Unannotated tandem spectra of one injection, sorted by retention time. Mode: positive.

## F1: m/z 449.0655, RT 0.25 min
|| 质荷比 || 相对强度 ||
|| 192.9865 || 145 ||
|| 283.0185 || 69 ||
|| 365.0557 || 41 ||
|| 365.1056 || 999 ||
|| 366.1079 || 142 ||
|| 381.0833 || 228 ||
|| 382.0854 || 57 ||

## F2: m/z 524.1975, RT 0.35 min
|| 质荷比 || 相对强度 ||
|| 119.0495 || 55 ||
|| 123.0447 || 102 ||
|| 136.0760 || 713 ||
|| 137.0789 || 61 ||
|| 147.0442 || 96 ||
|| 165.0552 || 870 ||
|| 166.0591 || 104 ||
|| 182.0818 || 999 ||
|| 183.0854 || 103 ||

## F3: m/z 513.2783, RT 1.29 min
|| 质荷比 || 相对强度 ||
|| 209.0931 || 58 ||
|| 246.1449 || 73 ||
|| 251.1159 || 148 ||
|| 268.1398 || 196 ||
|| 286.1519 || 187 ||
|| 366.1455 || 59 ||
|| 383.1656 || 101 ||
|| 400.1940 || 675 ||
|| 401.1960 || 115 ||
|| 513.2795 || 999 ||

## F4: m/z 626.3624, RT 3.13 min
|| 质荷比 || 相对强度 ||
|| 200.1398 || 43 ||
|| 268.1406 || 93 ||
|| 365.1569 || 89 ||
|| 513.2777 || 113 ||
|| 541.0107 || 114 ||
|| 559.0220 || 51 ||
|| 622.0309 || 51 ||
|| 623.0326 || 999 ||
|| 624.0340 || 311 ||
|| 626.3629 || 854 ||

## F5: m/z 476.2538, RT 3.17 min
|| 质荷比 || 相对强度 ||
|| 104.0512 || 126 ||
|| 127.0884 || 114 ||
|| 141.1011 || 174 ||
|| 169.0990 || 205 ||
|| 186.1242 || 999 ||
|| 187.1264 || 77 ||
|| 203.1235 || 45 ||
|| 214.1198 || 289 ||
|| 215.1333 || 57 ||
|| 263.1428 || 204 ||

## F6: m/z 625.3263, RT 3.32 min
|| 质荷比 || 相对强度 ||
|| 477.9902 || 49 ||
|| 540.0058 || 126 ||
|| 558.0173 || 41 ||
|| 622.0289 || 999 ||
|| 623.0313 || 256 ||

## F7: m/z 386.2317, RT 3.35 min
|| 质荷比 || 相对强度 ||
|| 70.0646 || 136 ||
|| 169.1293 || 133 ||
|| 197.1039 || 999 ||
|| 214.1306 || 873 ||
|| 285.2044 || 510 ||
|| 296.1732 || 160 ||
|| 312.2149 || 189 ||
|| 313.1998 || 663 ||
|| 314.2036 || 136 ||
|| 356.2413 || 424 ||

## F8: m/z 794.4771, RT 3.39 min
|| 质荷比 || 相对强度 ||
|| 183.1487 || 68 ||
|| 211.1449 || 104 ||
|| 226.1190 || 260 ||
|| 246.1454 || 127 ||
|| 354.1783 || 156 ||
|| 454.2299 || 126 ||
|| 471.2569 || 999 ||
|| 472.2589 || 240 ||
|| 584.3396 || 51 ||
|| 794.4774 || 897 ||

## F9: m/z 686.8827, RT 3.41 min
|| 质荷比 || 相对强度 ||
|| 119.0819 || 606 ||
|| 183.1501 || 458 ||
|| 195.0770 || 312 ||
|| 211.1441 || 338 ||
|| 230.1140 || 999 ||
|| 282.1817 || 327 ||
|| 365.2071 || 435 ||
|| 365.7088 || 264 ||
|| 572.3298 || 382 ||
|| 572.8316 || 333 ||

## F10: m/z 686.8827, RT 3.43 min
|| 质荷比 || 相对强度 ||
|| 119.0821 || 999 ||
|| 183.1503 || 491 ||
|| 195.0768 || 357 ||
|| 202.1177 || 262 ||
|| 211.1445 || 463 ||
|| 230.1136 || 960 ||
|| 282.1841 || 309 ||
|| 365.2068 || 351 ||
|| 448.2322 || 275 ||
|| 572.3290 || 388 ||

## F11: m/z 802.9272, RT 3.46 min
|| 质荷比 || 相对强度 ||
|| 198.1254 || 119 ||
|| 226.1191 || 519 ||
|| 248.1237 || 78 ||
|| 327.1682 || 90 ||
|| 328.1524 || 108 ||
|| 345.1782 || 999 ||
|| 346.1815 || 181 ||
|| 436.2583 || 76 ||
|| 555.3159 || 85 ||
|| 709.3354 || 62 ||

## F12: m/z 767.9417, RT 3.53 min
|| 质荷比 || 相对强度 ||
|| 183.1502 || 282 ||
|| 211.1452 || 725 ||
|| 324.2328 || 168 ||
|| 354.1817 || 259 ||
|| 400.2307 || 177 ||
|| 606.3280 || 401 ||
|| 606.8356 || 341 ||
|| 660.3506 || 382 ||
|| 759.4139 || 166 ||
|| 767.9387 || 999 ||

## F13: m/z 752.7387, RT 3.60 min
|| 质荷比 || 相对强度 ||
|| 116.1068 || 183 ||
|| 158.1171 || 430 ||
|| 211.1439 || 123 ||
|| 226.1181 || 182 ||
|| 573.4139 || 196 ||
|| 591.4210 || 999 ||
|| 592.4280 || 393 ||
|| 593.4271 || 126 ||
|| 749.5136 || 788 ||
|| 750.5177 || 380 ||

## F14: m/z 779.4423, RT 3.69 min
|| 质荷比 || 相对强度 ||
|| 198.1259 || 95 ||
|| 226.1172 || 162 ||
|| 226.1545 || 139 ||
|| 244.1649 || 403 ||
|| 323.1720 || 135 ||
|| 469.2706 || 91 ||
|| 687.3825 || 999 ||
|| 687.8851 || 923 ||
|| 688.3841 || 400 ||
|| 688.8803 || 89 ||

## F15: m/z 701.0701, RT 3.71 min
|| 质荷比 || 相对强度 ||
|| 183.1502 || 419 ||
|| 200.1041 || 999 ||
|| 201.0887 || 765 ||
|| 211.1434 || 821 ||
|| 218.1150 || 594 ||
|| 226.1196 || 651 ||
|| 354.1766 || 716 ||
|| 453.2480 || 573 ||
|| 552.3195 || 537 ||
|| 677.3952 || 524 ||

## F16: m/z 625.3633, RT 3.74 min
|| 质荷比 || 相对强度 ||
|| 477.9896 || 44 ||
|| 540.0068 || 112 ||
|| 558.0158 || 36 ||
|| 622.0287 || 999 ||
|| 623.0317 || 265 ||

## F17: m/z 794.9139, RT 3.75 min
|| 质荷比 || 相对强度 ||
|| 226.1197 || 600 ||
|| 323.1735 || 284 ||
|| 327.1679 || 140 ||
|| 345.1786 || 999 ||
|| 346.1784 || 193 ||
|| 377.2175 || 158 ||
|| 436.2539 || 166 ||
|| 438.2391 || 319 ||
|| 581.2740 || 284 ||
|| 709.3388 || 200 ||

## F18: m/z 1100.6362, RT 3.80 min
|| 质荷比 || 相对强度 ||
|| 183.1500 || 276 ||
|| 310.2130 || 519 ||
|| 414.2355 || 735 ||
|| 453.2481 || 274 ||
|| 552.3159 || 311 ||
|| 888.9908 || 491 ||
|| 889.4939 || 460 ||
|| 994.0611 || 367 ||
|| 994.5624 || 431 ||
|| 1100.6361 || 999 ||

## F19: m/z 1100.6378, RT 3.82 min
|| 质荷比 || 相对强度 ||
|| 183.1510 || 325 ||
|| 310.2133 || 543 ||
|| 414.2353 || 817 ||
|| 453.2454 || 382 ||
|| 552.3161 || 358 ||
|| 888.9932 || 477 ||
|| 889.4919 || 533 ||
|| 994.0616 || 413 ||
|| 994.5602 || 423 ||
|| 1100.6385 || 999 ||

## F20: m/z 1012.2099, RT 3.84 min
|| 质荷比 || 相对强度 ||
|| 243.1100 || 921 ||
|| 372.1513 || 999 ||
|| 485.2361 || 656 ||
|| 522.7973 || 599 ||
|| 523.2977 || 430 ||
|| 598.3203 || 457 ||
|| 735.4109 || 609 ||
|| 735.9083 || 572 ||
|| 763.4108 || 625 ||
|| 782.9075 || 425 ||

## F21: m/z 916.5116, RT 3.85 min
|| 质荷比 || 相对强度 ||
|| 226.1194 || 309 ||
|| 327.1670 || 59 ||
|| 328.1517 || 66 ||
|| 345.1776 || 999 ||
|| 346.1808 || 171 ||
|| 355.2354 || 55 ||
|| 436.2562 || 71 ||
|| 555.3136 || 78 ||
|| 697.3707 || 60 ||
|| 780.4241 || 100 ||

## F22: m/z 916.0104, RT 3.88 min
|| 质荷比 || 相对强度 ||
|| 198.1225 || 74 ||
|| 226.1193 || 337 ||
|| 248.1262 || 70 ||
|| 328.1507 || 59 ||
|| 345.1778 || 999 ||
|| 346.1816 || 149 ||
|| 355.2348 || 57 ||
|| 436.2547 || 76 ||
|| 555.3131 || 76 ||
|| 780.4230 || 106 ||

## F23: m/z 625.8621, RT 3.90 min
|| 质荷比 || 相对强度 ||
|| 116.0712 || 62 ||
|| 233.1282 || 67 ||
|| 354.1792 || 52 ||
|| 453.2498 || 48 ||
|| 477.9916 || 42 ||
|| 540.0074 || 72 ||
|| 541.0109 || 79 ||
|| 622.0281 || 377 ||
|| 623.0320 || 999 ||
|| 624.0354 || 173 ||

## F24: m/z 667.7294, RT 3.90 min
|| 质荷比 || 相对强度 ||
|| 185.1653 || 535 ||
|| 213.1623 || 388 ||
|| 215.1404 || 641 ||
|| 226.1187 || 552 ||
|| 233.1316 || 271 ||
|| 354.1795 || 614 ||
|| 453.2491 || 578 ||
|| 552.3156 || 252 ||
|| 564.3143 || 214 ||
|| 622.0298 || 999 ||

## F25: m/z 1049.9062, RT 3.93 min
|| 质荷比 || 相对强度 ||
|| 323.1739 || 215 ||
|| 356.1976 || 123 ||
|| 438.2365 || 999 ||
|| 439.2420 || 298 ||
|| 522.7932 || 149 ||
|| 598.3225 || 111 ||
|| 600.3138 || 116 ||
|| 763.4061 || 177 ||
|| 1044.5846 || 266 ||
|| 1045.5907 || 147 ||

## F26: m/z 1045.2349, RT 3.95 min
|| 质荷比 || 相对强度 ||
|| 243.1099 || 961 ||
|| 372.1533 || 999 ||
|| 426.2358 || 612 ||
|| 485.2366 || 870 ||
|| 572.3304 || 747 ||
|| 598.3209 || 615 ||
|| 782.9094 || 607 ||
|| 784.9413 || 674 ||
|| 785.4473 || 620 ||
|| 862.4783 || 620 ||

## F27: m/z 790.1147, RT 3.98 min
|| 质荷比 || 相对强度 ||
|| 129.1024 || 326 ||
|| 226.1199 || 372 ||
|| 244.1677 || 817 ||
|| 339.2028 || 280 ||
|| 484.7921 || 271 ||
|| 507.2252 || 457 ||
|| 582.3646 || 508 ||
|| 640.3719 || 518 ||
|| 753.4451 || 441 ||
|| 790.1143 || 999 ||

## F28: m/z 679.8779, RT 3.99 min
|| 质荷比 || 相对强度 ||
|| 116.0706 || 266 ||
|| 183.1512 || 162 ||
|| 198.1252 || 166 ||
|| 211.1448 || 185 ||
|| 226.1198 || 999 ||
|| 227.1221 || 167 ||
|| 233.1311 || 171 ||
|| 323.1741 || 215 ||
|| 341.1843 || 261 ||
|| 354.1772 || 194 ||

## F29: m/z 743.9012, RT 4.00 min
|| 质荷比 || 相对强度 ||
|| 185.0931 || 433 ||
|| 226.1189 || 379 ||
|| 244.1660 || 457 ||
|| 268.1301 || 999 ||
|| 286.1409 || 967 ||
|| 339.2037 || 293 ||
|| 381.2145 || 392 ||
|| 399.2249 || 317 ||
|| 507.2263 || 365 ||
|| 582.3619 || 338 ||

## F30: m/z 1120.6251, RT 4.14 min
|| 质荷比 || 相对强度 ||
|| 199.1812 || 509 ||
|| 426.2367 || 586 ||
|| 572.3305 || 747 ||
|| 598.3220 || 774 ||
|| 784.9445 || 999 ||
|| 785.4434 || 853 ||
|| 862.4808 || 805 ||
|| 895.9943 || 627 ||
|| 896.4927 || 657 ||
|| 1120.6215 || 777 ||

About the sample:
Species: Homo sapiens
MS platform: maXis
Preparation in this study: Milk extracted with ethanol; C18 reversed-phase UPLC on a Bruker maXis Impact, positive mode LC-MS/MS.
Study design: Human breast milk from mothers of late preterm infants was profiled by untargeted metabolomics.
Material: breast milk
Method: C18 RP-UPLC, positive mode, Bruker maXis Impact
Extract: ethanol
Clinical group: healthy
Repository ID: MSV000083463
